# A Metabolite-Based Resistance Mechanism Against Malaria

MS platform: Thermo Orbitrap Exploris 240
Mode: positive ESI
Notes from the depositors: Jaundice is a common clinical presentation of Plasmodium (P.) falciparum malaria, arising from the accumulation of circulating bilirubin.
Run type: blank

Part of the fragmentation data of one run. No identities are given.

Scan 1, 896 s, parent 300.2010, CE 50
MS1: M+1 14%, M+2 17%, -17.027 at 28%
(55.832 76%)
(80.400 73%)
(110.436 78%)
(140.064 100%)
(147.449 77%)
(157.796 76%)
(180.576 71%)
(199.641 72%)
(263.004 76%)

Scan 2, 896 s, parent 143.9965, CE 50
(40.973 59%)
(42.952 52%)
(72.081 100%)
(79.033 62%)

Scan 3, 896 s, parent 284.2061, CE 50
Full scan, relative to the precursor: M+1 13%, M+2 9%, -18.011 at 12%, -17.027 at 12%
(50.151 80%)
(56.737 72%)
(63.177 75%)
(86.347 73%)
(136.444 100%)
(249.593 82%)

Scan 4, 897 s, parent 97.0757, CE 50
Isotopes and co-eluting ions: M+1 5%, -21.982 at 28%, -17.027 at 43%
(40.678 9%)
(97.076 100%)

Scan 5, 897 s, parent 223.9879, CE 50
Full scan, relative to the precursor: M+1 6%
(85.480 88%)
(92.329 100%)
(124.646 95%)
(155.447 93%)
(155.974 99%)

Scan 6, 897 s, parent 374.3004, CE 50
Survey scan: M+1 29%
(70.733 72%)
(95.761 91%)
(111.633 94%)
(123.466 70%)
(164.822 100%)
(348.248 72%)

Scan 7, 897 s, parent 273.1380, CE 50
(155.825 50%)
(167.073 57%)
(173.120 42%)
(173.183 46%)
(180.081 100%)

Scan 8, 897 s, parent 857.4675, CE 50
(411.930 100%)

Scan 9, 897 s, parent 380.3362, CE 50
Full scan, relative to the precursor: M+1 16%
(60.554 76%)
(61.158 92%)
(61.449 76%)
(62.797 100%)
(64.050 81%)
(80.681 80%)
(100.285 75%)
(100.989 84%)
(136.279 80%)
(137.690 91%)
(215.871 88%)
(252.458 78%)

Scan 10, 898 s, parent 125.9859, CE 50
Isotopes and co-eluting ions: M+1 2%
(67.030 38%)
(84.960 100%)
(87.540 38%)
(94.574 43%)
(104.990 41%)

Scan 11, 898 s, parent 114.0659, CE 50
(44.049 100%)
(72.081 18%)
(76.103 13%)
(114.066 83%)

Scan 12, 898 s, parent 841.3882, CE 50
(107.046 40%)
(110.071 100%)
(194.945 39%)
(382.111 37%)
(745.736 39%)

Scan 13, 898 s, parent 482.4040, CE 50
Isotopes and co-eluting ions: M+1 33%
(55.793 92%)
(100.839 90%)
(124.465 90%)
(356.401 100%)

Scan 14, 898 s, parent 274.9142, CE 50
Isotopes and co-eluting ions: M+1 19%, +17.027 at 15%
(56.885 83%)
(58.180 86%)
(84.173 100%)

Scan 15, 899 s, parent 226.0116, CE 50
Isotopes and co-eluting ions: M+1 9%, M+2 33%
(57.072 79%)
(60.480 83%)
(68.643 87%)
(104.072 100%)
(116.854 81%)

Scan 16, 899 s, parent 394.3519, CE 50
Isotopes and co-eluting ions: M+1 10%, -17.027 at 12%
(53.583 64%)
(80.503 95%)
(105.082 65%)
(109.975 75%)
(118.322 80%)
(188.617 100%)

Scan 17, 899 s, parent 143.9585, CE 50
(58.140 59%)
(69.125 69%)
(72.081 100%)
(85.513 67%)
(94.699 76%)

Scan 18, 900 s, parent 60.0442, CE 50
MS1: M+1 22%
(42.034 2%)
(43.018 36%)
(52.907 1%)
(60.044 100%)

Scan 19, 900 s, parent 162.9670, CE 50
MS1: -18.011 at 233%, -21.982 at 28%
(45.054 99%)
(46.000 99%)
(52.067 100%)
(59.013 99%)

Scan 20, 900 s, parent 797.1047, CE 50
(99.905 57%)
(110.071 100%)
(133.950 56%)
(360.959 60%)

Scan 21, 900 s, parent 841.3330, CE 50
(1572.534 79%)
(2557.559 97%)
(3376.279 100%)

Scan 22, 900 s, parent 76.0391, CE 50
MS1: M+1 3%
(44.412 47%)
(46.445 50%)
(76.039 100%)

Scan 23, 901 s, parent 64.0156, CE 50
(41.643 95%)
(48.416 100%)
(58.588 79%)

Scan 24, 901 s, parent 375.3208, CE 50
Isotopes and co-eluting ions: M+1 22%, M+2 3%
(67.192 91%)
(94.566 98%)
(113.361 100%)
(144.177 98%)

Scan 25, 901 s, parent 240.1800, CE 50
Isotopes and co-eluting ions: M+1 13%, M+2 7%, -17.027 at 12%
(55.002 81%)
(61.599 100%)
(64.839 81%)
(75.748 81%)
(88.589 87%)
(109.623 79%)
(158.547 80%)

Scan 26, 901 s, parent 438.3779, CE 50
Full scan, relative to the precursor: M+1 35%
(52.782 90%)
(67.905 99%)
(155.694 100%)
(234.419 89%)
(287.118 92%)
(373.758 93%)

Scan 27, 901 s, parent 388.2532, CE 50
(61.026 77%)
(102.955 81%)
(122.081 100%)
(199.084 86%)

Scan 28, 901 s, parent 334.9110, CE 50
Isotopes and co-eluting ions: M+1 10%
(54.328 85%)
(74.023 92%)
(78.915 100%)
(91.048 87%)
(173.284 86%)
(194.700 98%)

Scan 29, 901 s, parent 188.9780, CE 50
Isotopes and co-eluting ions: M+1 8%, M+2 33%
(54.845 100%)
(105.699 95%)

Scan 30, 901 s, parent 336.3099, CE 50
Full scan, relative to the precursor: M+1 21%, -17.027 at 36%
(60.668 78%)
(72.366 100%)
(94.707 77%)
(121.390 84%)
(154.357 85%)
(211.647 83%)

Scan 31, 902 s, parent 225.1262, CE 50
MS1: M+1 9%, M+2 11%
(58.065 100%)
(111.144 38%)
(168.068 80%)
(225.128 62%)

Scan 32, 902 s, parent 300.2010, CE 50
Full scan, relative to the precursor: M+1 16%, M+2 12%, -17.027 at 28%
(70.238 95%)
(76.564 85%)
(84.746 91%)
(103.202 85%)
(120.405 91%)
(125.732 100%)
(151.569 98%)

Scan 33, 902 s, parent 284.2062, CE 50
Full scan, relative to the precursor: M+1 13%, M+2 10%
(68.912 100%)
(188.053 94%)
(249.060 89%)

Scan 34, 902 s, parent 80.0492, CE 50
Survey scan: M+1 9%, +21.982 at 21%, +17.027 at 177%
(44.246 35%)
(80.049 100%)

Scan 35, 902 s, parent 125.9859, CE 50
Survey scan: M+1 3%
(46.035 44%)
(84.960 100%)
(95.929 47%)

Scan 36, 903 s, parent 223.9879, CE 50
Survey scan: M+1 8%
(64.166 93%)
(67.474 91%)
(105.336 87%)
(124.487 100%)

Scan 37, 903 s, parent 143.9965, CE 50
(42.466 47%)
(51.240 56%)
(68.116 47%)
(72.081 100%)
(76.946 47%)
(99.715 46%)
(114.445 46%)

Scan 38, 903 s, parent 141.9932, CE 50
(51.270 78%)
(64.237 79%)
(67.786 79%)
(68.364 84%)
(73.285 95%)
(100.956 97%)
(118.967 100%)

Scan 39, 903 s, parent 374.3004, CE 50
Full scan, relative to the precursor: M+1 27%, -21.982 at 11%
(94.549 100%)
(95.652 80%)
(109.398 83%)
(144.631 82%)
(166.240 84%)
(298.066 86%)

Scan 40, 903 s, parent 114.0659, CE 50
(44.049 100%)
(72.081 33%)
(80.878 11%)
(114.066 75%)

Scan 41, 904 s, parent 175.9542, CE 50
(106.398 99%)
(112.008 85%)
(115.952 100%)
(125.383 85%)

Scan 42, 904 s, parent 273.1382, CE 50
(50.661 89%)
(65.663 94%)
(67.196 85%)
(70.768 83%)
(70.880 88%)
(90.005 88%)
(90.395 87%)
(94.852 89%)
(104.763 100%)
(198.192 83%)

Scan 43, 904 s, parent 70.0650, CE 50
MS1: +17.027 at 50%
(60.237 28%)
(70.065 100%)

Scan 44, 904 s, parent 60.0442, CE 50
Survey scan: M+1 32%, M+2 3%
(42.034 2%)
(43.018 35%)
(44.065 1%)
(60.044 100%)

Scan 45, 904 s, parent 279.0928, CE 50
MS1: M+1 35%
(77.983 85%)
(82.595 81%)
(105.104 100%)
(152.407 95%)
(154.256 79%)
(279.095 94%)

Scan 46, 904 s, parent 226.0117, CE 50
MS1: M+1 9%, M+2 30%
(52.404 98%)
(54.241 87%)
(59.646 88%)
(170.662 100%)

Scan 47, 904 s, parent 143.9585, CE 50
(72.081 100%)
(94.039 51%)

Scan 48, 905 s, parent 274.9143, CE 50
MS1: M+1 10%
(51.176 81%)
(62.580 100%)
(115.869 81%)
(227.107 89%)
(247.216 76%)

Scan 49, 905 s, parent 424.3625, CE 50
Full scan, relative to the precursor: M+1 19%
(53.165 88%)
(60.142 99%)
(66.575 98%)
(328.639 100%)

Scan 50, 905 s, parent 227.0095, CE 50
(52.690 93%)
(61.831 100%)
(116.435 99%)
(133.190 100%)

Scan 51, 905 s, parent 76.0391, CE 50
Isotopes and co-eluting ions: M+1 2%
(42.565 26%)
(50.008 27%)
(54.287 25%)
(57.435 26%)
(76.039 100%)

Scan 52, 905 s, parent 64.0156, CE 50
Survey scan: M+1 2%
(42.073 89%)
(44.070 83%)
(45.652 92%)
(45.973 80%)
(47.442 87%)
(47.833 83%)
(47.912 80%)
(48.383 100%)
(50.465 80%)
(51.439 91%)
(52.214 93%)
(55.126 82%)
(56.403 91%)
(58.039 84%)

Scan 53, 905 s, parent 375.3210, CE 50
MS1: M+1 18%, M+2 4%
(147.041 90%)
(184.809 100%)
(193.053 87%)
(229.283 89%)

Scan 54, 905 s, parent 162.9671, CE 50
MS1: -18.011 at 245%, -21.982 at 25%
(119.543 83%)
(141.999 100%)

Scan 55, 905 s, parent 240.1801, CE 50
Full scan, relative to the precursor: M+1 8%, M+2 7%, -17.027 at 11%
(61.409 87%)
(66.722 93%)
(100.742 89%)
(134.877 82%)
(136.449 94%)
(145.700 86%)
(151.926 100%)

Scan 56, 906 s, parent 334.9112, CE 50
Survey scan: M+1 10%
(52.020 61%)
(58.309 80%)
(61.557 75%)
(90.694 58%)
(93.746 56%)
(94.570 57%)
(138.263 70%)
(228.422 100%)
(230.830 60%)

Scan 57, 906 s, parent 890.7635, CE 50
(1172.923 97%)
(1719.789 89%)
(2338.265 100%)

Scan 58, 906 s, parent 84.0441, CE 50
(40.337 29%)
(41.300 34%)
(42.034 58%)
(46.681 34%)
(49.410 33%)
(50.751 32%)
(54.769 31%)
(62.811 35%)
(68.777 31%)
(84.044 100%)

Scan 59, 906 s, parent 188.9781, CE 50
(43.654 95%)
(45.868 85%)
(46.364 75%)
(56.101 69%)
(56.922 85%)
(94.068 77%)
(121.974 100%)
(134.456 82%)

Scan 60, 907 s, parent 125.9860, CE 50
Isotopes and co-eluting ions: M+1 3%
(53.920 37%)
(55.798 42%)
(58.355 36%)
(70.446 37%)
(84.960 100%)
(92.604 39%)
(112.046 40%)

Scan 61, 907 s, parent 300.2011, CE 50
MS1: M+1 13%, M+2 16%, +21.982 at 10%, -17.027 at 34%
(61.199 100%)
(65.384 90%)
(94.655 92%)
(151.932 76%)
(210.441 75%)
(212.288 79%)

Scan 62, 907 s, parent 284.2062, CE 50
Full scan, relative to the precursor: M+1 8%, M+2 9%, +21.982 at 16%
(53.745 100%)
(56.729 81%)
(61.977 71%)
(75.571 73%)
(110.732 74%)
(110.999 82%)
(156.937 90%)
(163.662 84%)

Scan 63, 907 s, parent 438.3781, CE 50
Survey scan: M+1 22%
(51.724 72%)
(84.561 82%)
(102.197 84%)
(142.684 84%)
(186.097 82%)
(217.503 100%)
(352.478 81%)

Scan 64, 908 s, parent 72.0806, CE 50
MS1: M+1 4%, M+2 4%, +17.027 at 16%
(55.054 29%)
(72.081 100%)

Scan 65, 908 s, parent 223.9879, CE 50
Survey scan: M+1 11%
(67.441 76%)
(70.814 69%)
(135.267 100%)
(173.883 69%)
(177.522 76%)

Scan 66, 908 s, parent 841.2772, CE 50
(90.024 38%)
(110.071 100%)
(120.081 35%)
(198.136 34%)
(688.098 39%)

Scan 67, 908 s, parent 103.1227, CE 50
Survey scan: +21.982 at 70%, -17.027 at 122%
(58.065 92%)
(66.903 37%)
(86.097 100%)

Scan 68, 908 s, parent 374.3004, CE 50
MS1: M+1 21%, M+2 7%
(52.245 93%)
(182.665 85%)
(191.557 100%)
(221.859 98%)

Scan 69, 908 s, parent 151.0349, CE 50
(42.034 25%)
(45.033 100%)
(54.135 23%)
(67.311 23%)
(90.282 22%)
(98.669 23%)
(108.370 22%)
(119.727 26%)

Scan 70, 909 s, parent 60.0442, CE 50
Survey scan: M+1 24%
(42.034 2%)
(43.018 33%)
(60.044 100%)

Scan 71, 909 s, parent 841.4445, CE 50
(415.584 79%)
(423.785 92%)
(431.170 100%)
(436.694 74%)
(522.006 76%)
(576.026 83%)
(634.879 72%)
(640.714 73%)
(719.259 75%)
(755.175 99%)

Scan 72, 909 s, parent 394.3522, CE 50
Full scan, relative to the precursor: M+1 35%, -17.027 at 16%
(58.118 100%)
(127.909 91%)
(244.735 81%)
(248.063 80%)

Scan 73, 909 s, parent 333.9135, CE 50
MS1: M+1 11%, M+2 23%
(58.065 69%)
(91.054 100%)
(92.057 40%)
(95.058 29%)
(113.863 32%)
(174.897 28%)
(187.144 34%)
(241.268 34%)
(326.234 35%)

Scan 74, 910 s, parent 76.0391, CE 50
(43.843 48%)
(46.147 47%)
(51.026 43%)
(56.587 47%)
(76.040 100%)

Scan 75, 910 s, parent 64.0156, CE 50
(40.225 75%)
(44.374 80%)
(44.880 80%)
(46.328 78%)
(46.555 77%)
(47.119 74%)
(47.400 92%)
(47.433 100%)
(49.030 77%)
(49.696 75%)
(51.793 76%)
(54.670 79%)
(56.970 86%)
(62.398 79%)

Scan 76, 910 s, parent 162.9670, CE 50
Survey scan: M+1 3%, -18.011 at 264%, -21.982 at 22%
(40.213 97%)
(82.733 84%)
(89.788 85%)
(94.672 100%)

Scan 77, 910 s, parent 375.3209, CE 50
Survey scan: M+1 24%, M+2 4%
(58.190 89%)
(73.398 100%)
(91.098 81%)
(94.813 89%)
(130.672 89%)
(151.901 77%)
(341.470 88%)
(349.658 97%)

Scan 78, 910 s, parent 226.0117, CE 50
(107.102 77%)
(178.963 100%)

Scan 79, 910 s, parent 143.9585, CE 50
(72.081 100%)
(80.260 53%)
(130.187 54%)

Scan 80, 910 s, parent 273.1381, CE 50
(50.951 49%)
(149.923 47%)
(180.081 100%)
(194.208 42%)
(195.157 47%)
(273.137 50%)

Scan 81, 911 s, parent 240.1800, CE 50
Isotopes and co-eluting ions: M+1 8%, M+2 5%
(67.182 86%)
(90.434 100%)
(91.995 94%)

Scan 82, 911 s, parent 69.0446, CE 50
(44.953 10%)
(69.045 100%)

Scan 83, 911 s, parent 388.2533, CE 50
(67.012 98%)
(181.169 100%)
(241.860 92%)
(302.874 98%)

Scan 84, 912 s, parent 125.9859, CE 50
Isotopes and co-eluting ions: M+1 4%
(43.963 51%)
(84.959 100%)
(108.045 58%)
(114.989 53%)

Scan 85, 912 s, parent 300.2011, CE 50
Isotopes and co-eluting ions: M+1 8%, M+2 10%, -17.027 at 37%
(56.779 88%)
(58.013 91%)
(61.382 91%)
(73.154 79%)
(79.384 82%)
(136.427 88%)
(176.624 100%)

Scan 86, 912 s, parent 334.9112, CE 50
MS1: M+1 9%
(60.110 99%)
(60.154 94%)
(77.916 100%)

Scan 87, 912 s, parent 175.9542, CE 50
(72.771 100%)
(73.223 93%)
(94.688 92%)
(106.802 97%)
(171.332 93%)

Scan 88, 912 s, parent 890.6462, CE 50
(717.328 100%)
(757.906 88%)
(808.796 88%)

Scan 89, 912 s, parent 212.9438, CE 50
(52.414 87%)
(56.851 74%)
(58.853 79%)
(94.580 79%)
(179.177 100%)
(182.793 93%)

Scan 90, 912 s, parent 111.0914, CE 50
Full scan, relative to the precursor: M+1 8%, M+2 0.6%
(70.065 16%)
(111.092 100%)

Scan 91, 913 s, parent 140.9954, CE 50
(58.933 56%)
(111.883 26%)
(116.972 44%)
(117.970 100%)
